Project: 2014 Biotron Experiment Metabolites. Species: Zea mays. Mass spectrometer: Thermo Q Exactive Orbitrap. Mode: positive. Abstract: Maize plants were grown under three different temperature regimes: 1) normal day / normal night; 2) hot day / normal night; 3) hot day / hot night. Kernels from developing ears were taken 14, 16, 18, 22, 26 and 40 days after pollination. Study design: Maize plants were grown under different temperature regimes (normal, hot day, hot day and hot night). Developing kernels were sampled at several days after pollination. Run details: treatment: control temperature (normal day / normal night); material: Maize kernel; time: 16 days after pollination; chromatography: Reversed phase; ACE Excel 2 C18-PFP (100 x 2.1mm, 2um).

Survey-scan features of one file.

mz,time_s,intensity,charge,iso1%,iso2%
394.3294,818,1.0e5,1,26,-
155.1068,818,9.2e4,-,-,-
81.5211,819,7.3e5,-,-,-
335.2192,819,2.4e5,-,-,-
83.0411,819,1.5e5,-,-,-
167.0341,819,1.5e5,-,-,-
149.0234,819,1.4e5,-,-,-
249.1849,819,1.3e5,-,-,-
279.1590,820,2.8e5,1,21,-
90.5266,820,6.0e5,-,-,-
539.3188,820,1.1e5,1,31,-
355.2848,820,1.0e5,-,-,-
333.2039,820,1.0e5,-,-,-
369.3516,821,1.0e6,-,-,-
337.2735,821,1.5e5,1,24,-
337.1046,821,6.6e5,1,20,4
149.0600,821,2.1e5,-,-,-
81.5211,822,6.6e5,-,-,-
313.2355,822,2.9e5,1,18,-
308.2795,822,1.2e5,-,-,-
291.2530,822,1.1e5,-,-,-
279.2319,822,1.1e5,-,-,-
307.2239,823,1.0e5,-,-,-
83.0405,824,1.1e5,-,-,-
292.2245,824,9.4e4,-,-,-
435.2516,824,2.3e5,-,-,-
457.2320,824,1.1e5,-,-,-
398.7622,824,1.1e5,-,-,-
417.2393,824,1.1e5,1,31,-
89.5072,824,2.7e5,-,-,-
421.2329,825,1.3e6,1,19,3
413.2786,825,1.0e5,-,-,-
457.3038,825,4.0e5,1,24,-
499.3143,825,1.7e5,1,26,-
83.0811,825,1.6e5,-,-,-
370.3551,825,2.9e5,-,-,-
444.3091,825,1.1e5,1,28,-
480.3084,826,1.2e5,-,-,-
269.2087,828,2.8e5,1,16,-
170.0964,828,1.6e5,-,-,-
247.2265,828,2.5e5,1,16,-
81.5211,829,6.5e5,-,-,-
83.0694,829,1.5e5,-,-,-
519.3257,830,2.6e5,-,-,-
83.0413,830,1.6e5,-,-,-
316.2843,830,1.1e5,1,23,-
288.1605,830,2.0e5,2,39,-
111.5413,830,1.6e5,-,-,-
518.3224,831,1.0e6,-,-,-
271.2271,831,1.8e5,-,-,-
354.3111,832,5.1e5,1,21,-
539.3191,832,1.6e5,1,35,-
355.2843,832,1.4e5,1,29,-
534.3642,832,1.1e5,1,33,-
83.0409,833,1.7e5,-,-,-
240.2320,834,2.0e5,1,18,-
335.2194,834,1.4e5,-,-,-
83.0529,834,1.6e5,-,-,-
83.0812,834,1.7e5,-,-,-
279.1015,834,1.6e5,1,23,-
89.5072,835,2.9e5,-,-,-
81.5211,836,4.9e5,-,-,-
89.5073,838,3.1e5,-,-,-
204.1383,838,2.4e5,1,13,-
311.2215,838,9.5e4,-,-,-
81.5211,839,4.6e5,-,-,-
176.1394,839,8.8e4,-,-,-
89.5072,841,2.9e5,-,-,-
270.2427,842,8.7e4,-,-,-
83.0809,842,1.7e5,-,-,-
522.3557,842,5.4e5,1,28,-
295.2266,842,3.1e5,1,19,-
110.5222,843,3.7e5,-,-,-
209.1538,843,1.8e5,1,14,-
308.0891,844,2.1e5,1,17,-
81.5211,844,4.2e5,-,-,-
83.0527,845,1.4e5,-,-,-
83.0694,846,1.5e5,-,-,-
89.5072,846,3.3e5,-,-,-
272.2586,847,1.2e5,-,-,-
90.5073,848,8.9e4,-,-,-
83.0409,850,1.7e5,-,-,-
269.2111,850,2.0e5,1,19,-
89.5072,851,3.8e5,-,-,-
132.0354,851,8.7e4,-,-,-
110.5221,852,4.3e5,-,-,-
81.5211,852,3.3e5,-,-,-
279.2320,852,2.6e5,-,-,-
89.5072,854,3.6e5,-,-,-
81.5210,855,3.2e5,-,-,-
111.5413,855,1.1e5,-,-,-
363.2196,856,1.3e5,1,25,-
249.1848,856,1.3e5,1,17,-
634.4521,856,1.1e5,1,48,-
83.0408,857,1.6e5,-,-,-
83.0815,858,1.8e5,-,-,-
255.2317,858,1.1e5,-,-,-
89.5072,858,3.6e5,-,-,-
294.2068,859,2.8e5,1,18,-
83.0807,859,1.6e5,-,-,-
